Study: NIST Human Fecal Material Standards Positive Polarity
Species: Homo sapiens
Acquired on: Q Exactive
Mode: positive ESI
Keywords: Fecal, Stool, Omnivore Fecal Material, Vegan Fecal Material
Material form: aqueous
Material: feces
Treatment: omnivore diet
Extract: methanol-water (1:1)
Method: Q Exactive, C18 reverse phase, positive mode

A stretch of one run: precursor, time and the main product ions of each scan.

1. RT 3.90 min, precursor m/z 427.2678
[70.9249:9] [83.8897:7] [91.8880:16] [107.0861:9] [118.0690:8] [119.0860:9] [183.9954:9] [258.8330:8] [266.7996:8] [272.2681:9] [319.7800:8] [401.4762:9] [405.7369:9] [427.2678:1000]

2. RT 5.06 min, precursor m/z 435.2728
[67.0548:49] [81.0704:85] [84.0812:64] [95.0861:50] [119.0863:46] [149.0241:53] [186.9129:60] [254.9008:103] [264.2698:88] [282.2795:55] [295.1527:67] [309.2588:98] [322.8878:71] [327.2690:95] [333.2409:117] [339.7201:44] [357.2403:52] [360.2462:43] [375.2520:74] [381.9703:43] [428.2852:48] [435.2730:1000]

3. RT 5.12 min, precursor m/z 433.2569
[83.0857:71] [84.0811:67] [89.0600:102] [91.8878:148] [123.9159:55] [130.0864:62] [149.1327:60] [167.9306:73] [232.0045:66] [255.2116:74] [273.2215:100] [274.2253:67] [287.2555:71] [305.1175:63] [331.2251:118] [355.2260:91] [373.2350:130] [375.6843:62] [399.2872:63] [407.1367:66] [422.0044:64] [433.2574:1000]

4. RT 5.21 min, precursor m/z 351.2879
[69.0205:26] [80.9482:65] [83.0858:33] [89.0602:36] [90.9769:79] [91.8870:28] [117.1526:28] [121.1017:40] [123.1175:34] [178.9384:29] [189.1647:33] [262.1473:32] [332.2667:78] [351.2876:1000]

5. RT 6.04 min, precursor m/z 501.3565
[61.9048:32] [62.9921:33] [68.0890:35] [69.0705:34] [91.8880:97] [107.0862:47] [149.0838:44] [189.1656:54] [192.1877:53] [246.2355:43] [271.0784:41] [303.2881:49] [351.3391:44] [438.3741:51] [501.3567:1000]

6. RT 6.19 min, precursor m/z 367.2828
[52.0599:18] [67.0547:16] [79.9067:17] [86.0967:24] [95.0857:39] [103.0903:20] [107.0858:18] [113.9179:20] [121.1012:26] [122.1420:20] [138.1221:22] [184.9761:21] [367.2826:1000]

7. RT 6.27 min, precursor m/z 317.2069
[57.0705:61] [69.0704:96] [71.0861:102] [81.0703:99] [83.0861:97] [85.1016:80] [91.8877:122] [93.0704:40] [95.0859:89] [97.1017:55] [107.0860:102] [109.1018:54] [121.1018:70] [123.1174:54] [135.1178:50] [149.1332:62] [178.1250:39] [247.2424:70] [265.2539:118] [267.0598:39] [283.2650:76] [317.2070:1000]

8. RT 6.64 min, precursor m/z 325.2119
[55.0548:26] [57.0344:20] [57.0705:49] [62.0606:29] [69.0703:37] [71.0859:27] [83.0858:40] [91.8868:37] [91.8891:41] [93.0701:25] [95.0857:56] [105.9913:24] [107.0855:38] [135.1172:28] [204.8127:27] [232.1293:31] [265.7982:31] [325.2119:1000]
